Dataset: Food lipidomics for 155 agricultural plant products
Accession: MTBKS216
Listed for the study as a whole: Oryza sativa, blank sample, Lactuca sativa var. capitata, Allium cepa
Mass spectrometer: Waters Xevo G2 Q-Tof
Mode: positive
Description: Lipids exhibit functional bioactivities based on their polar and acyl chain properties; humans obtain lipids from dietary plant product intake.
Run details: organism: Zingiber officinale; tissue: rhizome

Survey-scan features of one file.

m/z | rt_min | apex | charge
1136.815 | 7.04 | 1.0e3 | -
170.132 | 7.04 | 7.8e2 | -
1452.006 | 7.04 | 7.4e2 | 1
836.701 | 7.04 | 6.8e2 | -
718.530 | 7.04 | 4.9e2 | -
129.104 | 7.04 | 4.3e2 | -
1157.869 | 7.04 | 4.1e2 | -
724.666 | 7.04 | 4.0e2 | -
1186.881 | 7.05 | 1.7e3 | -
188.958 | 7.05 | 9.3e2 | -
1126.872 | 7.05 | 8.9e2 | -
1188.893 | 7.05 | 7.3e2 | -
1155.858 | 7.05 | 5.7e2 | -
575.513 | 7.05 | 5.6e2 | -
1024.839 | 7.05 | 5.5e2 | -
576.506 | 7.05 | 3.6e2 | -
1110.845 | 7.05 | 1.2e3 | -
716.521 | 7.05 | 8.3e2 | -
1173.914 | 7.05 | 8.0e2 | -
673.477 | 7.05 | 5.3e2 | 1
1369.030 | 7.05 | 4.8e2 | -
697.495 | 7.05 | 4.0e2 | -
1096.823 | 7.05 | 3.8e2 | 1
414.304 | 7.05 | 3.6e2 | -
392.289 | 7.06 | 5.9e2 | -
1189.880 | 7.06 | 5.6e2 | -
1078.825 | 7.06 | 5.1e2 | -
1391.999 | 7.06 | 4.1e2 | -
1160.861 | 7.06 | 3.3e2 | -
1052.846 | 7.07 | 1.4e3 | -
1140.857 | 7.07 | 1.0e3 | -
1159.902 | 7.07 | 7.0e2 | -
1066.830 | 7.07 | 6.5e2 | -
397.379 | 7.07 | 5.4e2 | -
147.934 | 7.07 | 4.7e2 | -
756.559 | 7.07 | 4.5e2 | -
1016.774 | 7.08 | 1.2e3 | -
1081.842 | 7.08 | 1.0e3 | -
391.284 | 7.08 | 1.0e3 | -
575.494 | 7.08 | 8.4e2 | -
338.338 | 7.08 | 5.0e2 | -
183.150 | 7.08 | 3.3e2 | -
1052.860 | 7.09 | 1.0e3 | 1
1016.804 | 7.09 | 9.6e2 | -
1151.816 | 7.09 | 9.2e2 | -
1129.880 | 7.09 | 8.8e2 | -
1051.844 | 7.09 | 8.0e2 | -
1170.920 | 7.09 | 6.4e2 | -
1236.932 | 7.09 | 5.5e2 | -
1235.921 | 7.09 | 4.2e2 | -
1112.827 | 7.09 | 3.7e2 | -
1157.893 | 7.10 | 5.8e2 | -
1127.823 | 7.10 | 5.6e2 | -
1015.782 | 7.11 | 1.7e3 | -
413.372 | 7.11 | 1.5e3 | 1
1187.914 | 7.11 | 1.2e3 | -
1335.981 | 7.11 | 8.8e2 | -
758.593 | 7.11 | 4.9e2 | -
411.368 | 7.11 | 4.7e2 | -
427.373 | 7.11 | 4.7e2 | -
1066.850 | 7.11 | 4.6e2 | -
1124.818 | 7.11 | 4.3e2 | -
1031.760 | 7.11 | 4.0e2 | -
1155.876 | 7.11 | 4.0e2 | -
1017.779 | 7.11 | 3.6e2 | -
701.649 | 7.11 | 3.3e2 | -
912.751 | 7.12 | 1.6e3 | -
1175.888 | 7.12 | 1.2e3 | -
796.628 | 7.12 | 8.8e2 | -
1039.851 | 7.12 | 7.2e2 | -
805.543 | 7.12 | 7.0e2 | -
1178.850 | 7.12 | 5.7e2 | -
1016.742 | 7.12 | 5.1e2 | -
688.488 | 7.12 | 4.7e2 | -
411.358 | 7.12 | 4.3e2 | -
1160.885 | 7.12 | 3.5e2 | -
659.612 | 7.13 | 1.8e3 | -
698.655 | 7.13 | 8.3e2 | -
147.933 | 7.13 | 8.1e2 | -
1142.878 | 7.13 | 7.6e2 | -
884.712 | 7.13 | 7.5e2 | -
738.652 | 7.13 | 7.0e2 | -
998.707 | 7.13 | 5.8e2 | -
1200.879 | 7.13 | 4.9e2 | -
698.575 | 7.13 | 3.8e2 | -
171.142 | 7.13 | 3.7e2 | -
854.695 | 7.13 | 1.7e3 | -
1093.846 | 7.13 | 1.6e3 | -
853.684 | 7.13 | 1.4e3 | -
1187.891 | 7.13 | 1.0e3 | -
857.537 | 7.13 | 8.1e2 | 1
1188.927 | 7.13 | 7.6e2 | -
681.629 | 7.13 | 5.4e2 | -
1156.913 | 7.13 | 5.3e2 | -
171.149 | 7.13 | 4.8e2 | -
169.137 | 7.13 | 4.5e2 | -
940.802 | 7.13 | 4.5e2 | -
1425.971 | 7.13 | 4.4e2 | -
301.220 | 7.13 | 3.9e2 | -
656.596 | 7.14 | 1.8e3 | -
